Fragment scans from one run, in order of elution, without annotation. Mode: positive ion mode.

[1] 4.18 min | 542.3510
BIG PEAKS (>30%): 199.1334, 542.3560 | MID-SIZE PEAKS (5-30%): 89.0582, 133.0884, 200.1379, 229.1422, 331.2096, 487.2116, 507.3148, 508.3249

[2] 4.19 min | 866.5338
BIG PEAKS (>30%): 215.1280, 866.5382 | MID-SIZE PEAKS (5-30%): 89.0607, 131.0745, 133.0874, 221.1364, 223.1337, 303.1810, 656.4240, 853.1440

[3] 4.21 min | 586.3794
BIG PEAKS (>30%): 199.1339, 586.3738 | MID-SIZE PEAKS (5-30%): 133.0871, 200.1311, 331.2137, 354.1934, 371.2341, 476.0140, 558.0159, 583.3450

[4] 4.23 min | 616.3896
BIG PEAKS (>30%): 229.1454, 245.9379, 539.9984, 616.3951 | MID-SIZE PEAKS (5-30%): 180.1033, 227.9250, 243.9419, 246.9212, 248.9165, 267.9431

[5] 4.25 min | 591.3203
BIG PEAKS (>30%): 299.1395, 466.2374, 591.3252 | MID-SIZE PEAKS (5-30%): 89.0603, 133.0858, 199.1326, 467.2326 | SMALL PEAKS (<5%): 231.1231, 333.1843, 406.2204

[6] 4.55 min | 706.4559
BIG PEAKS (>30%): 143.1077, 706.4630 | MID-SIZE PEAKS (5-30%): 89.0592, 144.1123, 187.1241, 223.1571, 239.1524, 625.4022, 644.0157, 689.4319

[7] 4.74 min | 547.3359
BIG PEAKS (>30%): 422.2374, 547.3307 | MID-SIZE PEAKS (5-30%): 135.0787, 157.1250, 181.1027, 194.0926, 255.1481, 257.1645, 423.2465, 545.3259

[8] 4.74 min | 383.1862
BIG PEAKS (>30%): 121.0665, 121.1020, 367.2271, 381.1864 | MID-SIZE PEAKS (5-30%): 143.1065, 147.0791, 149.0998, 321.1658, 323.1383, 349.2112

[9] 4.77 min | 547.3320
BIG PEAKS (>30%): 255.1481, 422.2446, 547.3278 | MID-SIZE PEAKS (5-30%): 240.1223, 256.1496, 271.1455, 422.1865, 423.2589, 545.2522, 545.3504

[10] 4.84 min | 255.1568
BIG PEAKS (>30%): 255.1588 | MID-SIZE PEAKS (5-30%): 76.9214, 97.1013, 113.0981, 160.1138, 161.0961, 193.1658, 200.0515, 231.1154, 249.0956

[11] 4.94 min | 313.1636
BIG PEAKS (>30%): 313.1631 | MID-SIZE PEAKS (5-30%): 108.0890, 109.0643, 112.9108, 237.1229, 251.2323, 270.1436, 277.2206, 279.1870, 311.1784

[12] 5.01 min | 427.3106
BIG PEAKS (>30%): 171.1383 | MID-SIZE PEAKS (5-30%): 172.1417, 409.2805 | SMALL PEAKS (<5%): 410.2843

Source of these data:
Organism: Homo sapiens
MS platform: maXis impact HD
Extract: 90% ethanol-water
Method: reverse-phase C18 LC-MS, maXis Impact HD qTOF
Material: stool (fecal swab)
Project: American Gut Phase 1 - Metabolomics
Keywords: human, stool, fecal, metabolome
MassIVE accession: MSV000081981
